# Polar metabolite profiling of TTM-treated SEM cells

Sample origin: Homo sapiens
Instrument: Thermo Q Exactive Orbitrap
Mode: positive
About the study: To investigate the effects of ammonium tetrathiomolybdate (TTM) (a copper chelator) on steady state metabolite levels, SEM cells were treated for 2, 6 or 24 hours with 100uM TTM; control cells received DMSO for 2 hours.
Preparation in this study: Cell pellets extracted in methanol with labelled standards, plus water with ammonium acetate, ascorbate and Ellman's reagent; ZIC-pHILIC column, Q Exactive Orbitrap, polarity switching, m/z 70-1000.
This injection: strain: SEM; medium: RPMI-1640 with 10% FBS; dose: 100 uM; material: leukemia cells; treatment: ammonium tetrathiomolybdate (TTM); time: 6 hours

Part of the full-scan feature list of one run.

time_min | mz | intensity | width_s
8.16 | 414.998 | 2.8e5 | 9
8.16 | 400.126 | 2.7e5 | 31
8.18 | 471.128 | 9.0e5 | 17
8.18 | 188.092 | 5.0e5 | 24
8.18 | 336.130 | 4.5e5 | 96
8.18 | 239.103 | 3.9e5 | 51
8.18 | 406.135 | 3.2e5 | 48
8.18 | 197.093 | 2.2e5 | 8
8.20 | 215.075 | 5.7e5 | 26
8.20 | 246.061 | 5.5e5 | 17
8.20 | 287.077 | 5.2e5 | 31
8.20 | 333.130 | 3.8e5 | 47
8.20 | 273.080 | 3.4e5 | 40
8.20 | 386.109 | 3.1e5 | 34
8.20 | 414.104 | 2.8e5 | 25
8.20 | 370.114 | 2.5e5 | 14
8.20 | 168.139 | 1.9e5 | 7
8.22 | 115.123 | 9.7e5 | 195
8.22 | 235.101 | 7.7e5 | 33
8.22 | 319.024 | 5.8e5 | 23
8.22 | 302.054 | 5.1e5 | 22
8.22 | 345.130 | 2.6e5 | 40
8.22 | 116.107 | 2.5e5 | 7
8.22 | 118.123 | 2.5e5 | 117
8.22 | 112.095 | 2.4e5 | 144
8.22 | 193.134 | 2.2e5 | 92
8.22 | 335.098 | 2.0e5 | 8
8.22 | 319.103 | 1.9e5 | 7
8.24 | 196.074 | 7.5e5 | 23
8.24 | 299.088 | 5.4e5 | 25
8.24 | 313.104 | 4.7e5 | 34
8.24 | 315.081 | 4.4e5 | 23
8.24 | 333.060 | 3.4e5 | 25
8.24 | 390.104 | 3.2e5 | 30
8.24 | 342.082 | 2.7e5 | 48
8.24 | 194.045 | 2.5e5 | 10
8.24 | 215.103 | 2.0e5 | 24
8.24 | 436.147 | 1.9e5 | 7
8.24 | 132.102 | 1.9e5 | 6
8.26 | 147.040 | 4.8e5 | 12
